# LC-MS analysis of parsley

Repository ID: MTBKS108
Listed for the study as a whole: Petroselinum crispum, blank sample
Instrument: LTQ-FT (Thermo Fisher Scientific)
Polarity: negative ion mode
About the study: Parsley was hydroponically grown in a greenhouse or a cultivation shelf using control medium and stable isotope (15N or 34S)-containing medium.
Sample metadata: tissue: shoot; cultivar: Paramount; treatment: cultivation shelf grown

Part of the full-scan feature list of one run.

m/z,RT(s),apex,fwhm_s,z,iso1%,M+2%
419.1924,2441,2.8e4,23,1,24,-
511.1672,2441,2.2e4,20,-,-,-
757.2566,2443,4.5e4,27,-,-,-
325.0929,2443,2.4e4,27,-,-,-
589.1773,2445,1.1e5,22,1,24,-
623.1982,2445,2.9e4,25,-,-,-
959.3409,2445,2.4e4,14,1,59,-
613.2138,2445,2.4e4,18,-,-,-
963.4084,2447,5.5e4,12,1,59,-
807.3292,2447,5.5e4,12,1,38,-
833.3447,2447,5.2e4,12,1,38,-
417.1768,2447,4.0e4,20,1,19,-
741.2614,2447,3.7e4,14,1,37,-
393.1766,2447,2.9e4,20,-,-,-
345.1554,2447,2.2e4,27,3,35,-
523.2036,2447,2.2e4,67,-,-,-
865.3349,2449,4.0e4,21,1,44,-
478.1568,2449,2.8e4,16,1,16,-
549.1827,2449,2.5e4,16,-,-,-
754.2563,2449,2.5e4,12,1,46,-
561.2189,2451,4.9e4,15,1,28,-
643.2241,2453,5.7e4,15,1,37,-
927.3138,2453,3.0e4,15,1,50,-
581.1878,2453,2.3e4,25,1,34,-
855.3510,2455,1.1e5,14,1,41,8
607.2608,2455,6.6e4,15,1,29,-
375.1661,2455,4.7e4,26,1,23,-
753.2615,2455,2.8e4,15,-,-,-
455.2135,2455,2.5e4,15,-,-,-
539.2347,2455,2.3e4,12,-,-,-
614.2169,2455,2.2e4,6,-,-,-
841.2046,2455,2.2e4,19,-,-,-
453.2341,2457,9.9e4,18,1,19,-
769.3504,2457,2.7e4,14,1,56,-
516.2303,2457,2.6e4,15,-,-,-
895.4028,2457,2.4e4,13,1,56,-
461.2029,2459,9.2e4,18,1,20,-
965.3881,2459,4.9e4,14,1,49,-
799.3037,2459,4.8e4,16,1,36,-
791.3347,2459,3.9e4,16,1,33,-
524.1989,2459,2.8e4,13,-,-,-
903.4107,2459,2.2e4,14,1,63,-
973.3564,2461,6.3e4,12,1,44,20
777.2826,2461,3.8e4,16,1,31,-
525.2190,2461,2.3e4,26,1,23,-
951.3345,2463,1.1e5,12,1,45,14
513.1615,2463,6.9e4,16,1,23,-
761.2665,2463,3.3e4,18,1,32,-
631.1883,2463,3.2e4,18,1,33,-
475.1723,2463,2.7e4,16,-,-,-
833.3082,2463,2.5e4,24,-,-,-
857.3093,2466,6.3e4,14,1,51,-
853.2989,2466,4.2e4,12,1,45,-
863.3197,2466,4.0e4,14,1,38,-
811.2876,2466,3.0e4,14,1,38,-
552.7599,2466,2.1e4,24,-,-,-
683.2554,2467,7.6e4,18,1,42,-
469.1351,2467,7.5e4,18,1,20,-
345.1555,2467,4.9e4,22,1,24,-
879.4074,2467,2.9e4,12,1,53,-
737.3238,2467,2.8e4,16,1,45,-
423.1297,2467,2.3e4,20,-,-,-
413.1089,2469,8.8e4,24,1,17,-
337.0929,2469,7.0e4,28,1,19,-
629.2087,2469,6.9e4,20,1,30,-
717.2608,2469,3.6e4,14,1,33,-
759.2720,2469,3.6e4,14,1,34,-
833.3664,2469,2.8e4,11,1,40,-
408.1511,2469,2.6e4,20,-,-,-
439.2184,2473,3.5e4,26,-,-,-
731.2765,2473,2.5e4,14,1,31,-
473.1665,2473,2.4e4,18,-,-,-
433.1352,2473,2.1e4,24,-,-,-
867.3506,2473,2.1e4,24,1,51,-
371.0983,2475,9.9e4,20,1,18,-
393.1766,2475,6.8e4,16,1,20,-
369.1191,2475,3.6e4,24,1,19,-
504.1515,2475,3.3e4,35,-,-,-
577.2505,2475,3.1e4,14,1,28,-
825.3398,2475,3.0e4,16,1,47,-
765.2825,2475,2.8e4,12,1,32,-
365.0515,2477,3.3e4,34,-,-,-
523.2186,2479,1.2e5,15,1,26,-
565.2502,2479,3.5e4,27,1,28,-
785.2511,2479,2.9e4,21,1,40,-
491.1769,2481,5.8e4,17,1,23,-
551.2349,2481,4.6e4,15,1,28,-
681.1670,2481,2.6e4,21,1,37,-
431.1924,2481,2.5e4,19,-,-,-
471.2084,2484,3.3e4,15,1,16,-
679.1516,2486,6.0e4,17,1,31,-
609.1461,2488,5.3e4,13,1,28,-
593.2087,2488,3.7e4,43,-,-,-
518.1599,2488,3.3e4,25,-,-,-
795.3298,2488,2.7e4,13,1,40,-
757.2772,2490,5.7e4,12,1,36,-
463.2187,2490,5.5e4,15,1,38,-
546.1290,2490,4.0e4,12,1,21,-
607.2607,2490,3.3e4,17,1,28,-
655.1516,2490,2.2e4,10,-,-,-
465.2343,2490,2.1e4,23,-,-,-
377.1818,2492,8.7e4,17,1,19,-
433.2081,2492,4.2e4,15,1,19,-
381.1919,2492,3.8e4,17,1,26,-
765.3188,2494,1.0e5,13,1,40,-
641.3029,2494,3.3e4,15,-,-,-
1037.3737,2494,3.3e4,13,1,52,-
655.2611,2494,3.2e4,47,-,-,-
379.1611,2494,2.3e4,17,-,-,-
935.2469,2494,2.2e4,10,-,-,-
657.2765,2496,1.0e5,13,1,31,-
493.1930,2496,7.8e4,17,1,29,-
707.2927,2496,7.7e4,11,1,32,-
713.3038,2496,5.8e4,31,1,44,-
629.1918,2496,4.4e4,13,1,26,-
877.3362,2496,3.5e4,15,1,44,-
561.1467,2496,3.4e4,18,-,-,-
1089.3848,2496,2.1e4,20,1,74,-
691.1522,2498,1.1e5,16,1,31,-
705.2621,2498,9.1e4,16,1,28,-
689.1497,2498,3.5e4,29,-,-,-
614.1738,2498,3.1e4,17,-,-,-
833.3100,2498,2.6e4,13,1,38,-
871.3260,2501,3.6e4,20,1,66,-
704.1059,2501,3.4e4,25,-,-,-
423.1301,2501,3.1e4,16,-,-,-
651.2508,2503,3.5e4,11,1,36,-
823.3252,2503,3.0e4,16,1,48,-
507.1724,2503,2.4e4,31,-,-,-
887.2476,2503,2.3e4,22,1,43,-
459.1877,2503,2.2e4,16,-,-,-
327.0977,2505,6.7e4,25,1,19,-
717.2624,2505,4.3e4,25,1,35,-
1122.3752,2505,3.4e4,31,-,-,-
673.2260,2505,3.4e4,42,-,-,-
614.1915,2505,3.1e4,16,-,-,-
1125.8877,2505,3.0e4,29,-,-,-
777.3204,2505,2.7e4,16,1,44,63
777.2836,2505,2.7e4,20,1,36,-
651.2456,2505,2.6e4,28,1,48,-
552.7742,2505,2.6e4,26,-,-,-
789.6698,2505,2.5e4,11,-,-,-
482.1036,2505,2.3e4,20,-,-,-
827.2635,2507,7.2e4,18,1,52,-
130.2410,2507,6.2e4,20,-,-,-
652.1812,2507,5.1e4,20,1,37,-
739.2114,2507,5.0e4,20,1,29,-
977.2966,2507,4.8e4,20,1,51,-
1120.6263,2507,4.3e4,31,-,-,-
1124.1280,2507,4.2e4,35,-,-,-
690.9546,2507,3.6e4,23,-,-,-
1127.6525,2507,3.5e4,37,-,-,-
849.3783,2507,3.2e4,14,1,37,-
675.1520,2507,3.0e4,27,1,39,-
459.1151,2507,2.7e4,31,-,-,-
1105.5037,2507,2.6e4,27,-,-,-
841.3162,2507,2.5e4,16,-,-,-
654.3511,2507,2.4e4,20,-,-,-
871.4192,2507,2.4e4,18,-,-,-
648.0641,2507,2.3e4,18,-,-,-
501.1621,2507,2.1e4,20,-,-,-
799.2687,2510,9.7e4,20,1,42,-
769.2210,2510,9.1e4,25,1,47,-
651.2183,2510,4.4e4,20,1,33,-
651.2228,2510,4.4e4,20,1,33,-
748.6495,2510,4.3e4,33,-,-,-
652.2168,2510,3.2e4,18,-,-,-
651.0004,2510,3.2e4,16,-,-,-
518.8403,2510,2.9e4,29,-,-,-
652.1660,2510,2.8e4,16,1,31,-
845.0860,2510,2.7e4,27,-,-,-
789.6529,2510,2.6e4,27,-,-,-
1031.2161,2510,2.4e4,23,-,-,-
651.1506,2510,2.4e4,20,1,41,-
1348.9406,2510,2.4e4,39,-,-,-
651.3849,2510,2.3e4,18,-,-,-
651.2410,2510,2.2e4,11,1,38,-
559.4533,2510,2.1e4,31,-,-,-
417.1771,2512,1.1e5,22,1,21,-
893.3105,2512,6.9e4,18,1,50,21
845.3473,2512,6.3e4,13,1,46,-
614.1803,2512,4.5e4,13,-,-,-
552.7636,2512,3.2e4,20,-,-,-
1015.3699,2512,3.2e4,11,1,51,-
673.1760,2512,3.2e4,25,-,-,-
1381.8702,2512,2.9e4,16,-,-,-
325.0859,2512,2.7e4,25,-,-,-
1007.3646,2512,2.6e4,13,-,-,-
674.4884,2512,2.6e4,29,-,-,-
835.3634,2514,5.5e4,16,1,39,-
757.2571,2514,4.2e4,33,1,46,-
373.1871,2514,4.1e4,22,-,-,-
1069.3820,2514,3.9e4,18,1,51,-
861.2114,2514,3.0e4,15,1,36,-
613.6958,2514,2.5e4,33,-,-,-
515.1411,2514,2.3e4,15,-,-,-
805.3152,2514,2.1e4,20,-,-,-
419.1927,2516,1.1e5,20,1,23,-
667.1889,2516,1.1e5,18,1,28,-
589.1782,2516,1.0e5,22,1,26,-
